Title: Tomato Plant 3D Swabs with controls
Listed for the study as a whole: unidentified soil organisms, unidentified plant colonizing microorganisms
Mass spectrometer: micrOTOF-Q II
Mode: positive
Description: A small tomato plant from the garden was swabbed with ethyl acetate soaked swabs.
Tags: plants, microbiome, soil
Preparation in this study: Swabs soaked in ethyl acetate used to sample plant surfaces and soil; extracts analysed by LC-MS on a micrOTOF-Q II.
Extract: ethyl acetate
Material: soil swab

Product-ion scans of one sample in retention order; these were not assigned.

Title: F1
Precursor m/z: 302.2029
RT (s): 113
(143.1006,30); (145.0513,45); (156.1053,18); (159.0687,26); (202.1092,100); (203.1048,21); (216.1219,38); (228.1267,16);
(245.1475,41); (246.1390,16)

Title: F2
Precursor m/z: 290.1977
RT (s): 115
(123.1169,47); (143.0946,48); (145.0506,54); (159.0675,20); (202.1093,100); (216.1252,45); (227.1430,18); (228.1225,12);
(245.1496,40); (284.1845,17)

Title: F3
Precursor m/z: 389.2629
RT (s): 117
(123.1157,23); (143.0945,32); (184.1375,36); (193.1388,52); (202.1096,100); (216.1245,49); (284.6852,36); (285.1863,45);
(324.2178,42); (334.7253,31)

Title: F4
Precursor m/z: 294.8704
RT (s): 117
(123.1177,43); (143.0945,17); (145.0499,64); (159.0694,19); (193.1396,14); (202.1092,100); (203.1124,31); (216.1252,58);
(228.1277,14); (284.1826,15)

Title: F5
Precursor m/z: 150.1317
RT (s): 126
(134.0959,16); (135.1044,73); (136.1069,8); (137.1081,7); (150.1297,100)

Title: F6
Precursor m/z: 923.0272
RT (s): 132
(321.9280,25); (433.9475,23); (453.9498,33); (565.9608,41); (657.9711,18); (677.9823,100); (789.9918,81); (790.9907,18);
(808.0070,16); (923.0137,77)

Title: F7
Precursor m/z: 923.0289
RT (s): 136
(321.9296,35); (433.9461,21); (451.9520,19); (453.9477,24); (563.9746,19); (565.9644,52); (657.9605,21); (677.9753,96);
(789.9944,100); (790.9990,34)

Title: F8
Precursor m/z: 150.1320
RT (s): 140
(120.0905,4); (134.1032,11); (135.1048,47); (136.1093,6); (150.1283,100)

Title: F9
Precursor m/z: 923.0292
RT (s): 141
(309.9907,26); (319.9299,26); (431.9310,32); (451.9613,31); (545.9509,26); (565.9615,61); (677.9756,100); (679.9833,24);
(789.9881,94); (791.0079,33)

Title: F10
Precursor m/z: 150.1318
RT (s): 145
(120.0820,10); (134.0951,20); (135.1029,100)

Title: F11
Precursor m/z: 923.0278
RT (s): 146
(321.9297,27); (451.9492,22); (453.9506,21); (543.9525,18); (545.9504,21); (565.9620,32); (657.9750,24); (677.9714,87);
(789.9811,100); (790.9955,26)

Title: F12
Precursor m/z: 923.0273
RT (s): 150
(250.9163,23); (319.9409,29); (321.9272,27); (453.9474,31); (545.9589,25); (565.9629,37); (677.9818,61); (678.9752,31);
(789.9901,83); (923.0144,100)

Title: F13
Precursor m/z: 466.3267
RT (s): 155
(158.0823,9); (209.1348,9); (213.1648,9); (227.1496,8); (319.2430,34); (320.2461,10); (337.2543,70); (338.2574,18);
(412.2849,100); (413.2875,27)

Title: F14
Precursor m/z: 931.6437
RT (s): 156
(227.1488,5); (319.2428,10); (320.2432,5); (337.2555,51); (338.2569,13); (412.2848,100); (413.2881,28); (414.2966,5);
(430.2932,21); (431.3010,7)

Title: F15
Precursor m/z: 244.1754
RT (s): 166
(158.0625,1); (159.0702,16); (160.0751,2); (172.0759,7); (173.0849,1); (174.0959,1); (185.0853,1); (206.1118,1);
(242.1558,2); (244.1716,100)

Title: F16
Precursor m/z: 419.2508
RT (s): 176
(141.0469,98); (225.1364,93); (284.8612,88); (286.1801,88); (291.1402,95); (331.2115,58); (335.8625,93); (380.8621,100);
(417.1986,77)

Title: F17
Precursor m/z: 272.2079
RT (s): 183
(158.1918,3); (159.0688,38); (160.0737,4); (172.0776,15); (173.0834,4); (184.0791,9); (185.0851,20); (186.0916,7);
(270.1879,100); (270.3165,28)

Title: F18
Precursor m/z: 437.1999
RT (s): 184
(169.0280,38); (193.1407,30); (202.1092,100); (281.1509,38); (302.1883,30); (304.1159,37); (362.2608,41); (368.3463,32);
(394.8158,29); (401.1667,39)

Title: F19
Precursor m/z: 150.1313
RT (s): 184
(120.0805,8); (134.0983,7); (135.1048,38); (136.1061,9); (150.1286,100)

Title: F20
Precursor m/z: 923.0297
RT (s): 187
(321.9322,31); (391.9288,14); (431.9418,15); (545.9686,33); (563.9541,14); (565.9623,25); (657.9791,21); (677.9769,56);
(789.9873,100); (790.9982,28)

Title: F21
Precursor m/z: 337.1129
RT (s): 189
(297.0975,55); (303.1890,26); (335.1496,100); (335.2453,26)

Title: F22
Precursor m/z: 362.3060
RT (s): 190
(123.1158,17); (283.2649,68); (302.1985,27); (311.2908,12); (317.1459,24); (335.1534,47); (340.3186,100); (341.3251,17);
(342.3289,11); (353.1688,37)

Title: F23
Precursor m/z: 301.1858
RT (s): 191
(136.1092,6); (145.0504,7); (159.0697,15); (160.0748,26); (172.0829,8); (279.0918,17); (297.1055,15); (298.2186,100);
(299.1281,5); (299.2237,63)

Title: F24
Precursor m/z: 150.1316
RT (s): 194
(120.0794,4); (134.0982,9); (135.1053,63); (136.1047,2); (150.1280,100)

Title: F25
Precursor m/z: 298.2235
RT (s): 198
(159.0733,85); (186.0907,75); (214.9251,100)

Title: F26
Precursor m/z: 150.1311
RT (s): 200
(119.0758,3); (120.0822,3); (122.0966,2); (134.0987,13); (135.1041,63); (136.1080,11); (150.1291,100)

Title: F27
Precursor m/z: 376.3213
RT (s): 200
(123.1161,6); (283.2639,6); (302.1960,31); (303.2052,13); (311.2952,100); (312.3003,23); (313.3110,8); (326.7747,12);
(368.3505,90); (369.3572,31)

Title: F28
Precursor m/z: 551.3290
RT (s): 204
(136.0426,4); (150.1320,12); (212.1125,9); (241.9078,5); (365.1387,5); (366.1499,6); (401.1541,7); (548.3712,7);
(549.3356,5); (551.3328,100)

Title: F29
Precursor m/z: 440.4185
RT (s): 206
(283.2641,68); (284.2705,15); (300.2900,11); (301.2905,5); (340.3205,100); (341.3262,26); (342.3291,3); (384.3422,4);
(401.1581,6); (440.4139,56)

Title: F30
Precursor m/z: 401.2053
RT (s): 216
(176.9588,51); (248.9749,81); (268.9671,44); (284.9893,32); (297.1778,33); (386.9571,40); (399.2955,100)

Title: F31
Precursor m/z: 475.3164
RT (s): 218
(292.9550,11); (293.1701,66); (294.1765,14); (417.1505,33); (445.2251,18); (472.3100,24); (472.8024,23); (473.3477,100)

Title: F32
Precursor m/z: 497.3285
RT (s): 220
(193.1443,60); (239.1593,68); (277.1619,62); (322.1276,74); (384.1813,58); (435.2567,51); (443.9885,58); (493.2691,77);
(494.3178,52); (495.2925,100)

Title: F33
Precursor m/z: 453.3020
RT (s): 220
(352.2130,61); (389.1565,56); (447.4471,61); (450.2693,100)

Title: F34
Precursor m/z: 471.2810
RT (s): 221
(311.2947,67); (312.2995,24); (328.3210,13); (329.3258,4); (368.3509,100); (369.3555,52); (370.3527,9); (443.3215,9);
(468.4399,52); (469.4434,27)

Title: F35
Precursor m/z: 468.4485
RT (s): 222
(311.2975,72); (312.3022,7); (328.3216,13); (329.3244,7); (368.3551,100); (369.3555,23); (370.3568,4); (412.3872,4);
(443.3248,16); (444.3170,4)

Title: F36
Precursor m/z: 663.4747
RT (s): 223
(376.2443,7); (377.2485,1); (381.2622,3); (462.2701,2); (663.4656,100)

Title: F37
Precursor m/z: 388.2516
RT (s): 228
(149.0984,5); (167.1134,7); (176.1126,5); (194.1185,5); (216.0985,5); (276.1206,36); (328.2316,6); (385.2815,7);
(386.2842,4); (388.2479,100)

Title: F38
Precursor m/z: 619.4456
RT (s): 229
(308.2218,7); (341.2104,6); (343.2068,4); (377.2203,4); (390.3391,6); (617.3795,6); (619.4427,100)

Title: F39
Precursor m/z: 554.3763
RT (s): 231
(355.0795,10); (357.1829,6); (385.2096,10); (409.3014,8); (487.2600,5); (551.3540,10); (551.6226,12); (554.3746,100)

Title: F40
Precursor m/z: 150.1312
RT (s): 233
(120.0823,1); (122.0998,1); (134.0971,10); (135.1039,46); (136.1038,4); (150.1286,100)

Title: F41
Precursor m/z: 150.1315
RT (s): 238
(120.0841,2); (134.0975,5); (135.1053,57); (136.1096,6); (150.1290,100)

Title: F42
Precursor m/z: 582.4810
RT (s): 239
(311.2967,35); (312.3044,8); (368.3518,100); (369.3549,18); (370.3619,3); (382.6937,2); (394.3628,7); (395.3840,3);
(450.4365,2); (580.3652,4)

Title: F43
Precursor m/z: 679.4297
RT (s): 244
(219.1848,19); (220.1744,20); (323.1850,18); (348.1947,49); (379.2457,33); (401.2226,20); (676.9042,21); (677.4193,100)

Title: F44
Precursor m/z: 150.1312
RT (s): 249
(106.0690,1); (122.0931,1); (134.0972,11); (135.1053,48); (136.1073,7); (150.1295,100)

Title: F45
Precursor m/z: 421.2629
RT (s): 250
(153.0556,16); (171.0611,5); (309.1337,25); (310.1423,9); (361.2410,11); (362.2229,3); (365.1964,3); (381.2440,3);
(419.2701,4); (421.2591,100)

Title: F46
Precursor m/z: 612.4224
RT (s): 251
(212.1066,7); (488.2975,6); (542.3249,4); (544.2233,8); (545.2402,4); (612.4150,100)

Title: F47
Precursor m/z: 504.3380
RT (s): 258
(236.1365,21); (252.1188,18); (254.1426,19); (332.1836,41); (388.2499,17); (392.2012,31); (442.2786,25); (444.3093,100);
(445.3110,40); (502.3086,31)

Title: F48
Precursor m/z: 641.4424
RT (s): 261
(325.2593,79); (331.2371,97); (585.3615,100); (639.4103,94)

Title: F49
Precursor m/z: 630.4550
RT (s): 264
(460.2609,4); (517.3320,4); (542.4522,6); (621.3824,8); (627.9547,5); (628.0927,4); (628.4107,100); (628.7479,5);
(628.9099,76)

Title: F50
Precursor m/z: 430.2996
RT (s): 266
(262.0970,7); (300.8902,9); (318.1682,100); (319.1698,13); (331.1833,12); (371.1695,6); (374.2371,8); (427.3357,30);
(428.3539,7)

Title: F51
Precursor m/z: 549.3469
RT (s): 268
(235.1351,21); (276.1657,25); (377.1930,100); (378.2130,21); (379.2140,20); (437.2134,49); (489.3156,91); (490.3187,38);
(491.3172,27); (546.3783,87)

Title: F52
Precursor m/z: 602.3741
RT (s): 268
(325.2102,47); (333.1333,48); (409.2678,40); (491.2705,65); (519.2546,61); (521.3837,39); (542.3431,52); (543.3691,55);
(583.4118,100); (584.4272,40)

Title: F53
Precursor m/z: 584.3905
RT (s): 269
(293.1673,7); (329.1709,12); (367.2211,6); (421.2585,11); (422.2563,9); (497.2770,6); (516.3189,7); (519.2584,100);
(520.2582,12); (521.4066,7)

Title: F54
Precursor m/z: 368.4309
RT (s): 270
(301.2171,100)

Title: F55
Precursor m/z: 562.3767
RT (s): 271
(449.2238,2); (496.3049,2); (519.2593,100); (520.2598,32); (521.2631,7); (558.3905,4); (559.3949,10); (560.3989,7)

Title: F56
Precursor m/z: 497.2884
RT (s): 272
(309.1217,2); (385.1635,1); (441.2185,25); (441.8772,1); (442.2213,9); (488.9557,2); (494.3511,1); (494.4798,1);
(495.3279,1); (497.2828,100)

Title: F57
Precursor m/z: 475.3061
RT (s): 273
(251.0492,64); (252.0526,11); (306.1279,7); (307.1124,81); (308.1149,21); (362.1931,7); (363.1729,100); (364.1744,22);
(365.1772,4); (419.2379,9)

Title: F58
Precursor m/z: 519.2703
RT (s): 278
(251.0454,1); (307.1084,3); (363.1718,4); (364.1849,1); (425.1762,2); (481.2498,14); (482.2548,3); (515.8148,1);
(517.3651,2); (519.2634,100)

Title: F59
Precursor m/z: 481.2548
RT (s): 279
(425.1751,13); (426.1918,6); (478.3331,18); (479.2882,5); (481.2515,100)

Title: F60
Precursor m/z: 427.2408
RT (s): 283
(141.1041,6); (279.2016,5); (281.2144,6); (303.2024,10); (321.2103,6); (363.2596,21); (364.2665,9); (385.2378,9);
(391.2582,100); (392.2618,26)

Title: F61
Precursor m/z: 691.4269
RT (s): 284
(385.2340,6); (391.2591,14); (447.3278,6); (505.3201,7); (520.2422,7); (552.3419,8); (621.4187,7); (679.4391,9);
(689.3992,6); (691.4170,100)

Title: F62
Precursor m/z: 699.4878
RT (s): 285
(150.1299,93); (363.2773,48); (385.2429,100); (519.2756,84); (635.3790,57); (637.4296,48); (696.5557,50); (697.4841,62)

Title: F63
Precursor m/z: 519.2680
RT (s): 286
(360.3723,5); (383.3310,5); (401.2482,4); (475.3401,6); (479.2687,100); (480.2711,22); (481.2706,8); (516.3380,5);
(517.3455,8); (519.2626,83)

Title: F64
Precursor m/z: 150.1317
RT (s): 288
(120.0814,3); (134.0966,8); (135.1050,42); (136.1062,5); (148.1089,1); (150.1288,100)

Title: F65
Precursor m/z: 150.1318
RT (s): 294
(120.0806,2); (122.0954,1); (134.0968,10); (135.1054,47); (136.1074,5); (150.1298,100)

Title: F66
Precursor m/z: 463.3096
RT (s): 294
(351.1830,12); (352.1861,3); (353.1974,2); (405.3024,1); (407.2415,4); (423.3184,2); (441.2880,1); (460.3218,2);
(461.3467,3); (463.3042,100)

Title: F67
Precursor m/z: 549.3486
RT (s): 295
(183.0695,22); (201.0832,15); (317.1732,16); (376.1885,17); (377.1994,21); (437.2131,31); (489.3162,48); (546.3784,58);
(547.3627,29); (549.3450,100)

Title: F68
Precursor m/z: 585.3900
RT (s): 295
(329.1924,3); (345.1804,3); (401.1942,6); (402.2004,3); (415.1742,8); (472.2637,6); (529.4100,3); (541.4370,3);
(582.3543,3); (583.3648,100)

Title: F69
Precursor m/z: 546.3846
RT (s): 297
(183.0704,12); (240.1179,11); (293.1742,100); (295.1867,15); (377.1964,10); (391.2809,42); (415.2295,12); (434.2504,22);
(435.2659,10); (489.3158,33)

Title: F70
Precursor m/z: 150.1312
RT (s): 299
(120.0836,1); (134.0979,8); (135.1057,42); (136.1100,6); (150.1304,100)

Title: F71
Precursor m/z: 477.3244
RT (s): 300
(153.0553,3); (154.0623,1); (171.0646,1); (253.0672,1); (365.1935,21); (366.1959,5); (367.1906,1); (417.3005,2);
(475.3297,1); (477.3177,100)

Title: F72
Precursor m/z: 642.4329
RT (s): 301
(335.1980,12); (474.2820,11); (477.3194,100); (478.3217,25); (529.3204,12); (584.3903,26); (586.4075,33); (639.4748,17);
(640.4572,11); (642.4391,84)

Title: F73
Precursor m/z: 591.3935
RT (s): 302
(136.1142,4); (349.1359,4); (367.1547,3); (461.2543,5); (479.2648,23); (480.2677,6); (517.3116,7); (588.3786,3);
(589.4194,6); (591.3911,100)

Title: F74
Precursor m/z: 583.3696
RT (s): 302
(277.1770,2); (281.1449,3); (329.1821,1); (343.1671,1); (401.1906,4); (415.1758,3); (416.1774,1); (417.1964,1);
(522.3534,2); (583.3654,100)

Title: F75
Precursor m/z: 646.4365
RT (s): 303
(280.1540,20); (298.1629,12); (474.2824,21); (478.3234,9); (526.3892,11); (534.3054,20); (586.4085,46); (587.4183,16);
(644.4130,25); (646.4318,100)

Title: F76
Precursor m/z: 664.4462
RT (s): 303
(212.1199,69); (333.1485,10); (548.3239,19); (600.4477,12); (602.4142,15); (604.4146,12); (659.4562,25); (660.4687,50);
(661.4648,100); (662.4452,54)

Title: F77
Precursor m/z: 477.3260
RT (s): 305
(153.0556,12); (171.0681,15); (305.1770,6); (362.2302,22); (363.2348,7); (365.1935,28); (366.1979,4); (417.2986,13);
(474.3544,100); (475.3569,49)

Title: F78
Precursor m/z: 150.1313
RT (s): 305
(120.0817,2); (134.0974,8); (135.1056,49); (136.1075,5); (150.1291,100)

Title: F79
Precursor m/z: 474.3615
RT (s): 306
(171.0672,3); (305.1361,4); (360.2169,5); (361.1952,10); (362.2285,23); (363.2307,6); (365.1954,2); (417.2772,2);
(472.3361,7); (474.3544,100)

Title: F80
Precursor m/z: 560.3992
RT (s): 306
(183.1758,27); (386.2350,27); (388.2469,47); (446.2500,56); (448.2749,57); (495.2975,38); (500.3648,63); (532.3618,22);
(557.4384,74); (558.3800,100)

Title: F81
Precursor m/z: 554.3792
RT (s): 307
(150.1300,25); (313.1768,51); (331.1577,19); (391.2774,18); (413.2629,18); (414.2712,20); (443.2867,33); (514.2846,18);
(550.6254,22); (551.6330,100)

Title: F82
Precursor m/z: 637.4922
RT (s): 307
(150.1278,30); (164.1441,41); (263.2003,17); (313.1850,100); (314.1877,14); (347.3033,17); (397.2775,96); (398.2768,19);
(477.3255,17); (572.3921,25)

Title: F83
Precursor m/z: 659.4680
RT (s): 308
(246.1509,34); (274.1464,41); (292.1566,81); (374.1630,19); (426.2624,29); (486.2829,52); (538.3872,25); (546.3042,28);
(598.4056,100); (599.4168,30)

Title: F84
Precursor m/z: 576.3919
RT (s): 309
(248.1287,5); (400.2449,4); (401.2515,6); (460.2644,5); (461.2702,8); (512.3698,5); (513.3748,9); (572.3919,27);
(573.3962,100); (574.3992,23)

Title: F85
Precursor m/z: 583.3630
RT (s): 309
(212.1169,76); (213.1170,70); (237.1164,27); (391.3188,21); (401.1974,100); (415.1737,32); (516.3403,21); (579.3846,20);
(580.3820,75); (581.3840,37)

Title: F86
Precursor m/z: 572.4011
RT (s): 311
(202.1281,18); (248.1297,36); (266.1412,64); (288.1249,27); (400.2464,53); (401.2523,16); (460.2650,81); (461.2783,41);
(512.3655,100); (513.3772,32)

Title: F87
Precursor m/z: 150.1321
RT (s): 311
(120.0806,2); (122.0983,1); (134.0955,8); (135.1041,45); (136.1076,5); (150.1283,100)

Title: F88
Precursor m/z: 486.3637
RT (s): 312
(262.1074,14); (263.1079,3); (374.2293,100); (375.2352,28); (376.2350,3); (377.1782,2); (445.3276,24); (446.3206,7);
(482.2908,5); (483.2988,10)

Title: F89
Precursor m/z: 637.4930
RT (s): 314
(150.1281,40); (212.1211,16); (263.2033,10); (313.1822,100); (314.1808,18); (397.2759,99); (398.2755,31); (399.2653,8);
(465.3344,5); (635.4184,8)

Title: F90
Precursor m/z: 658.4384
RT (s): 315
(223.1462,26); (269.1499,54); (353.2060,42); (381.2738,36); (465.3302,51); (487.3134,60); (547.3338,42); (577.4539,38);
(599.4377,100); (600.4429,38)

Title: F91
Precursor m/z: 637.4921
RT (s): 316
(150.1295,93); (151.1343,7); (313.1819,100); (314.1872,12); (315.1846,8); (347.2819,10); (397.2744,85); (398.2815,30);
(399.2837,12); (637.4844,74)

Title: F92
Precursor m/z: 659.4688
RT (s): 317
(269.1511,19); (353.2123,25); (381.2722,23); (443.3214,19); (465.3265,32); (577.4661,23); (591.3928,19); (599.4302,78);
(600.4334,45); (659.4641,100)

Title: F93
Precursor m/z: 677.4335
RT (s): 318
(239.0918,40); (279.0888,92); (297.0977,36); (311.1611,24); (421.2505,22); (617.4053,61); (618.3958,34); (674.4550,64);
(675.4578,41); (677.4351,100)

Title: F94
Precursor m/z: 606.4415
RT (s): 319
(150.1311,11); (258.1522,9); (276.1629,27); (304.1567,14); (322.1653,100); (323.1678,9); (434.2890,22); (602.4695,8);
(603.4680,13); (606.4413,8)

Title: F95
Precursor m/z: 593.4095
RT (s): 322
(193.0560,6); (288.1996,16); (289.2008,7); (419.2386,11); (479.2591,33); (480.2633,12); (481.2730,7); (531.3627,10);
(591.3857,100); (593.4008,54)

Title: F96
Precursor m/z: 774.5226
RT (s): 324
(150.1310,22); (277.1076,17); (288.1655,19); (334.1646,25); (542.3488,26); (543.3566,17); (602.3729,23); (714.4880,41);
(715.4900,18); (774.5162,100)

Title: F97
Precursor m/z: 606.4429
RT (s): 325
(225.0778,41); (321.1327,17); (381.1539,15); (433.2556,43); (434.2596,13); (489.3172,15); (493.2775,91); (494.2811,30);
(545.3806,100); (546.3837,40)

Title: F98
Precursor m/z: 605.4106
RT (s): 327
(207.0679,6); (225.0786,19); (321.1322,4); (433.2565,17); (493.2758,14); (545.3795,29); (546.3831,12); (602.4382,10);
(603.4410,6); (605.4020,100)

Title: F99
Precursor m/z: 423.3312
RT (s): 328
(235.0968,2); (357.2752,2); (407.2969,8); (408.2897,2); (421.3246,8); (423.3254,100)

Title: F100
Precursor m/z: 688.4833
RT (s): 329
(251.0915,55); (262.1352,36); (269.1042,31); (514.3094,36); (516.3177,48); (574.3177,29); (576.3552,26); (626.4379,31);
(628.4568,36); (686.4582,100)

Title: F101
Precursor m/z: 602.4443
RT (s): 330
(225.0795,11); (378.1848,10); (433.2560,8); (488.2975,7); (490.3136,32); (491.3161,9); (493.2777,14); (545.3810,17);
(600.4204,14); (602.4390,100)

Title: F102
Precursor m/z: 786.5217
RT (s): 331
(254.1520,25); (272.1694,22); (282.1531,30); (300.1610,37); (346.1676,62); (554.3442,24); (726.4918,32); (727.5140,51);
(728.5046,20); (786.5117,100)

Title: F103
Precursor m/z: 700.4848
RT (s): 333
(256.1332,42); (274.1495,45); (320.1469,63); (416.2027,57); (528.3276,85); (529.3228,30); (588.3519,44); (589.3552,40);
(640.4520,100); (641.4523,51)

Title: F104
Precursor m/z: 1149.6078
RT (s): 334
(557.3167,38); (614.4329,38); (669.4385,37); (751.3738,38); (779.3841,47); (906.4324,85); (978.4814,56); (1077.5413,100);
(1078.5460,80)

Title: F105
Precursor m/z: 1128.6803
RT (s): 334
(343.2235,95); (371.2170,45); (542.3308,37); (592.3044,38); (691.3525,46); (763.4073,45); (890.4742,53); (962.5153,64);
(1061.5652,100); (1105.6360,33)

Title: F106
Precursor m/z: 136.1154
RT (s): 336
(120.0800,24); (121.0898,38); (122.0954,4); (134.0983,8); (136.1129,100)

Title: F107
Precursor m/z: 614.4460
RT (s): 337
(150.1319,7); (372.1732,8); (390.1882,14); (391.2019,6); (471.3875,4); (502.3091,39); (503.3348,9); (611.4627,4);
(612.3947,5); (614.4405,100)

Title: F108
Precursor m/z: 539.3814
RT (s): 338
(150.1330,7); (299.1683,71); (300.1809,14); (301.1605,9); (313.1822,100); (314.1852,23); (315.1836,7); (473.4500,5);
(537.3566,29); (539.3795,80)

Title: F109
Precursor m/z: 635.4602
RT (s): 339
(295.1860,21); (363.2388,12); (471.2544,13); (509.3101,100); (510.3163,63); (512.3271,13); (597.4901,13); (633.4468,17)

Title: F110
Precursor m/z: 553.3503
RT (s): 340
(244.1723,13); (245.1790,18); (246.1738,11); (261.1927,8); (313.1816,11); (441.2159,16); (497.2780,100); (498.2868,27);
(550.6317,14); (551.6320,12)

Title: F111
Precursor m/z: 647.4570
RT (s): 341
(150.1270,4); (293.0647,4); (345.1216,6); (535.3221,18); (645.4786,11); (647.4484,100)

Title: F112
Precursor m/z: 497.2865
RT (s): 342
(158.9640,7); (274.0948,6); (453.3519,5); (454.3687,6); (455.3454,20); (457.3538,10); (494.4478,7); (494.5644,100);
(495.3741,13); (495.5729,40)

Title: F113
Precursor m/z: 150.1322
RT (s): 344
(120.0814,2); (134.0981,8); (135.1060,47); (136.1093,6); (150.1303,100)

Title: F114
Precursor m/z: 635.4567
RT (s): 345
(150.1305,7); (226.9559,10); (409.1772,10); (410.1804,7); (521.3058,37); (522.3192,14); (523.3280,13); (632.5215,10);
(633.4352,100); (635.4503,98)

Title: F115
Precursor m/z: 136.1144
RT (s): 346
(120.0824,8); (121.0910,33); (122.0925,5); (134.0967,14); (136.1129,100)

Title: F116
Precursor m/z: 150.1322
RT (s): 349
(120.0821,2); (134.0979,9); (135.1057,50); (136.1085,5); (150.1297,100)

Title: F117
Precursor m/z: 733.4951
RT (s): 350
(279.0906,26); (297.0999,11); (449.2146,9); (561.3408,25); (621.3650,10); (673.4632,36); (674.4723,16); (730.5317,17);
(731.5303,11); (733.4881,100)

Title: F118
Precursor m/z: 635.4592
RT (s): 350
(353.2325,4); (409.1911,7); (465.2318,5); (521.3094,25); (522.3105,8); (523.3353,15); (524.3302,3); (569.3102,4);
(633.4433,59); (635.4521,100)
